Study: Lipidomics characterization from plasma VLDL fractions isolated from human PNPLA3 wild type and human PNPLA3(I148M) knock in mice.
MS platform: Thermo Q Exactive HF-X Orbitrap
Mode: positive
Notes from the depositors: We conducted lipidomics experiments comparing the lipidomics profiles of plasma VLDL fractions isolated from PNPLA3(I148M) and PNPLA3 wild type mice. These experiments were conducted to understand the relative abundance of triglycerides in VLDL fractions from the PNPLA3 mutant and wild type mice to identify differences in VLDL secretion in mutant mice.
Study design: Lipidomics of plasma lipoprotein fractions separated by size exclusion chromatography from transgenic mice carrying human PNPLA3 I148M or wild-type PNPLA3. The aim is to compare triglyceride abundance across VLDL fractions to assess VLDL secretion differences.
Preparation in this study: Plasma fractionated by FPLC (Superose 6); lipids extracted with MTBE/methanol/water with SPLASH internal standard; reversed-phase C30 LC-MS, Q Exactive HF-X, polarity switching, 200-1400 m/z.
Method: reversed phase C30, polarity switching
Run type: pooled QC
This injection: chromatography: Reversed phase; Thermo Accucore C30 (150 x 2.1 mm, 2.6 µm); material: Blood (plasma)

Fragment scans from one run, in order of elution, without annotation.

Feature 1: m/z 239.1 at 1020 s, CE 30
56.1[33.7]
56.3[35.8]
62.5[38.4]
62.9[42.8]
66.7[34.8]
68.0[43.2]
68.1[37.6]
68.1[48.1]
99.0[44.9]
106.1[41.8]
111.3[39.6]
118.2[43.6]
163.0[52.8]
180.7[40.1]
225.0[100.0]

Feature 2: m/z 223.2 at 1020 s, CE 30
57.9[72.1]
59.4[100.0]
65.2[77.7]
65.2[88.9]
65.3[65.7]
66.7[58.7]
68.0[85.9]
73.8[73.2]
73.9[89.9]
73.9[77.2]
74.0[79.4]
93.8[67.8]
94.9[68.8]
107.7[70.7]
110.6[69.5]
137.0[75.9]

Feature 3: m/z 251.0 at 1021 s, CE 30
50.5[27.2]
57.6[30.2]
65.6[30.6]
70.0[30.3]
74.2[28.7]
76.4[28.7]
81.4[38.3]
91.5[29.6]
96.5[28.3]
111.9[27.5]
165.8[33.0]
207.2[27.7]
224.3[100.0]
224.3[31.9]

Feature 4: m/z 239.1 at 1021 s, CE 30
58.2[46.4]
68.0[63.2]
68.0[49.3]
84.9[48.9]
101.0[47.1]
109.6[43.7]
115.3[46.6]
133.1[53.1]
133.6[47.8]
138.0[49.3]
213.9[54.7]
225.4[91.6]
225.4[100.0]

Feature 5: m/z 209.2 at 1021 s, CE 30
53.0[79.1]
57.7[74.1]
57.8[77.1]
58.2[80.0]
59.0[83.7]
60.4[81.8]
63.1[76.2]
65.3[71.0]
66.8[74.3]
67.9[95.0]
70.9[84.2]
71.0[89.2]
71.0[100.0]
89.2[79.9]
107.5[82.8]
125.7[98.3]
149.6[90.2]

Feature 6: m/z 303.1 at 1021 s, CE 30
58.2[22.4]
58.3[23.3]
65.4[24.0]
65.5[23.6]
65.5[21.7]
68.2[35.8]
71.0[27.5]
71.1[26.0]
77.4[26.2]
84.6[24.1]
85.3[22.5]
88.5[21.2]
92.3[23.8]
104.0[23.5]
117.6[24.3]
124.3[22.4]
213.4[24.5]
221.1[67.6]
221.1[100.0]
301.5[30.7]
301.5[35.6]

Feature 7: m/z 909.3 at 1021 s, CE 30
63.1[23.5]
64.5[24.2]
65.4[27.7]
65.5[25.8]
65.6[40.7]
65.6[27.0]
65.6[26.4]
68.1[25.1]
71.2[26.3]
77.5[25.6]
80.4[26.9]
83.8[26.1]
91.2[30.2]
92.9[28.4]
120.3[29.2]
128.7[29.6]
139.4[24.6]
182.0[27.9]
301.5[100.0]
315.2[26.3]
443.4[25.6]
459.4[26.5]
538.5[28.7]
673.0[28.5]
730.8[35.8]

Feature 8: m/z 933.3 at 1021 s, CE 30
65.4[60.5]
68.1[62.8]
68.2[55.2]
74.1[54.9]
77.3[54.1]
80.2[50.8]
84.5[52.6]
84.5[56.4]
87.5[49.2]
94.1[47.7]
97.3[55.4]
103.0[45.1]
104.4[50.0]
170.3[53.9]
212.4[51.2]
221.4[56.7]
298.3[51.7]
301.5[100.0]
301.5[100.0]
320.1[48.1]
321.7[59.9]
347.6[52.9]
375.4[55.9]
746.6[58.1]

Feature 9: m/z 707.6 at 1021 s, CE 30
59.5[41.6]
60.9[47.7]
62.9[51.5]
62.9[50.0]
65.3[43.7]
68.1[48.9]
72.4[44.9]
73.8[48.7]
79.4[43.3]
83.4[46.1]
87.9[47.7]
93.0[51.3]
101.0[49.2]
114.3[42.6]
121.4[45.5]
144.1[42.8]
169.5[54.8]
170.7[41.9]
172.7[53.8]
211.6[42.4]
216.3[41.0]
222.6[42.1]
224.9[100.0]
421.3[45.1]
544.5[55.5]

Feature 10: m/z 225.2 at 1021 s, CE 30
60.7[92.5]
62.7[93.2]
62.9[90.2]
62.9[89.3]
65.3[95.5]
65.3[92.6]
78.2[85.3]
84.5[99.9]
84.8[94.9]
134.9[93.6]
140.2[100.0]
147.0[90.2]

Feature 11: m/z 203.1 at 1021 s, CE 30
58.8[57.8]
59.4[72.3]
61.8[65.8]
63.3[65.4]
63.4[74.8]
63.5[100.0]
66.0[88.9]
67.7[67.5]
68.8[76.2]
71.6[66.2]
71.7[72.9]
73.3[71.1]

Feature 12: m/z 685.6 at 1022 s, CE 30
52.5[48.5]
53.7[45.3]
54.4[41.3]
56.6[39.6]
59.4[39.9]
62.9[54.3]
62.9[41.5]
63.0[42.9]
63.1[39.6]
63.8[41.1]
65.5[45.7]
68.2[47.5]
77.4[46.8]
102.5[52.3]
111.0[46.7]
119.5[39.8]
125.4[44.8]
149.3[46.5]
200.5[48.8]
301.5[100.0]
301.5[75.7]
319.1[44.0]
336.3[44.3]
412.1[55.4]

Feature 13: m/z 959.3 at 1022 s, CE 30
68.1[34.4]
74.1[33.3]
81.2[39.2]
115.0[31.8]
117.4[35.3]
122.9[33.9]
132.9[39.1]
170.1[29.9]
208.7[34.2]
222.9[100.0]
265.4[37.1]
277.7[39.7]
301.5[58.0]

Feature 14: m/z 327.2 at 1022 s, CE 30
56.4[24.6]
60.5[24.2]
60.6[26.7]
60.6[25.9]
65.5[25.5]
65.5[26.2]
65.6[26.0]
71.1[33.4]
73.8[26.8]
84.7[29.9]
138.4[25.3]
150.5[27.4]
158.4[26.8]
167.5[25.3]
201.9[29.4]
208.3[25.1]
216.4[30.5]
301.5[100.0]
322.0[34.2]

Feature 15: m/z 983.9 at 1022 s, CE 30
68.2[27.4]
71.9[21.7]
92.9[21.8]
119.7[20.6]
138.0[24.8]
236.8[23.9]
256.5[22.5]
301.5[100.0]
308.0[25.5]
343.5[21.8]
402.8[23.8]
423.2[21.9]
489.7[25.6]
517.1[23.5]
572.3[22.4]
611.7[23.0]
731.1[23.2]
840.9[26.6]

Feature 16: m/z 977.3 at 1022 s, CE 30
68.7[25.3]
68.7[25.8]
68.7[25.7]
71.6[27.7]
78.0[22.7]
98.1[26.4]
161.5[23.8]
238.4[24.9]
279.9[29.2]
301.5[100.0]
394.6[29.8]
602.3[34.5]
644.2[25.3]
658.3[28.0]
661.3[30.2]

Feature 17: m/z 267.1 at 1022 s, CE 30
59.5[25.6]
65.4[27.0]
68.2[28.3]
68.3[27.9]
84.6[26.0]
94.7[27.1]
96.8[26.2]
96.8[25.0]
217.5[30.3]
223.8[100.0]

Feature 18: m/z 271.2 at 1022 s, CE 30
50.3[33.2]
55.4[34.1]
58.8[36.5]
60.5[36.3]
60.6[33.1]
62.9[39.3]
63.2[33.5]
65.2[32.9]
74.0[33.8]
87.6[32.1]
91.1[39.8]
92.3[34.0]
106.3[35.4]
142.4[38.0]
225.2[100.0]

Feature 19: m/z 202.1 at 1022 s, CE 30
52.1[71.9]
53.4[69.3]
57.3[78.1]
58.1[69.8]
63.0[79.0]
65.3[70.0]
67.6[82.1]
68.0[100.0]
68.1[72.0]
73.9[80.6]
78.5[69.7]
84.8[82.1]
92.7[69.6]
120.2[82.1]
140.5[68.9]
151.4[72.2]
154.6[70.1]
174.7[75.0]
183.1[76.0]

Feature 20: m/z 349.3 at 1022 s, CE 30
61.0[28.7]
63.4[26.8]
66.0[26.5]
67.1[25.1]
68.7[23.9]
68.7[27.5]
76.1[23.8]
76.6[31.1]
81.7[31.5]
86.6[24.1]
108.4[25.4]
115.7[27.7]
158.2[27.6]
188.5[30.4]
189.0[26.9]
195.5[28.9]
216.5[27.3]
220.0[28.8]
222.6[100.0]
222.6[31.5]
242.0[25.2]
301.5[39.1]
314.8[27.6]
327.1[24.5]

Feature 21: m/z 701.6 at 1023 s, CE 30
53.7[20.9]
56.1[22.0]
56.3[21.8]
65.6[24.1]
91.1[23.8]
92.9[22.1]
93.0[25.4]
98.0[22.9]
128.9[21.5]
152.3[22.4]
153.0[21.3]
171.4[20.6]
175.7[23.1]
220.6[20.1]
224.8[20.0]
231.4[24.0]
246.7[24.4]
248.9[26.1]
283.0[29.7]
301.5[100.0]

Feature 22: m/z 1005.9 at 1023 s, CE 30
77.4[21.0]
84.5[19.0]
98.9[18.8]
103.5[22.2]
105.8[21.3]
150.3[18.4]
208.8[21.0]
221.9[100.0]
301.5[34.5]
342.3[19.8]

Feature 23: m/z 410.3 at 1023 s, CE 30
52.1[64.1]
55.9[66.8]
62.9[75.6]
65.4[53.3]
65.5[56.9]
66.1[56.0]
66.5[69.7]
79.3[67.3]
101.9[61.8]
103.4[71.5]
124.9[61.5]
148.6[74.8]
167.6[85.3]
224.6[100.0]
224.6[79.6]
292.5[68.0]

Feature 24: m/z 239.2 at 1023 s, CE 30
60.4[92.7]
62.1[82.4]
62.8[81.7]
65.3[75.3]
65.4[92.3]
67.0[82.2]
74.0[100.0]
111.7[84.3]
118.0[99.6]
171.7[94.2]

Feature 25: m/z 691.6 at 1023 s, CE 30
55.1[33.8]
56.5[34.9]
63.4[33.2]
63.4[34.0]
63.4[36.6]
65.9[44.6]
65.9[31.6]
67.4[39.6]
68.7[35.8]
70.6[32.7]
71.6[36.1]
74.6[32.7]
77.9[31.7]
84.0[32.6]
113.1[30.0]
120.4[32.6]
134.6[38.5]
144.4[37.9]
146.4[32.7]
162.3[33.2]
301.5[100.0]
399.8[35.3]

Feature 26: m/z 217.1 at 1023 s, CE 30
52.2[69.6]
59.8[80.1]
62.9[100.0]
62.9[75.5]
62.9[75.9]
63.2[77.1]
65.2[63.6]
71.0[85.4]
74.4[83.9]
76.6[71.1]
77.5[72.9]
92.8[70.9]

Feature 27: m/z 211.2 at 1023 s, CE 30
52.8[67.5]
53.6[57.2]
53.7[75.2]
57.6[63.2]
62.9[89.9]
65.4[68.8]
65.4[71.9]
68.2[76.0]
68.2[68.4]
71.0[75.1]
80.7[76.8]
81.7[100.0]
93.7[72.3]
150.1[76.1]

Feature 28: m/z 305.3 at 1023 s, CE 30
52.8[48.7]
53.6[47.7]
58.3[46.1]
60.0[53.5]
60.2[53.6]
60.6[50.9]
62.8[49.3]
62.8[53.9]
64.6[48.7]
64.6[54.5]
68.1[66.5]
70.9[68.6]
70.9[59.5]
84.4[56.5]
92.0[68.8]
92.7[52.1]
102.6[52.2]
116.1[55.8]
132.5[50.4]
138.3[56.5]
183.1[47.7]
301.5[100.0]
301.5[98.0]

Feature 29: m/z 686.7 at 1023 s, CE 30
64.2[43.3]
65.3[45.2]
65.4[54.4]
70.8[59.8]
73.8[53.4]
87.9[48.8]
88.1[47.9]
90.3[43.7]
146.1[48.7]
159.5[49.4]
163.1[45.8]
190.7[49.5]
225.7[51.8]
301.5[100.0]
301.5[99.0]
372.7[49.9]
653.7[49.0]

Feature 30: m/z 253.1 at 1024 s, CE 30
62.8[24.9]
65.4[26.7]
65.5[23.7]
68.2[25.9]
71.1[23.9]
74.0[22.8]
74.1[25.2]
84.4[24.7]
99.4[26.9]
102.1[24.0]
114.2[25.1]
122.0[26.2]
150.5[24.1]
177.3[23.6]
222.1[52.9]
222.1[100.0]
232.1[22.2]
232.3[27.2]
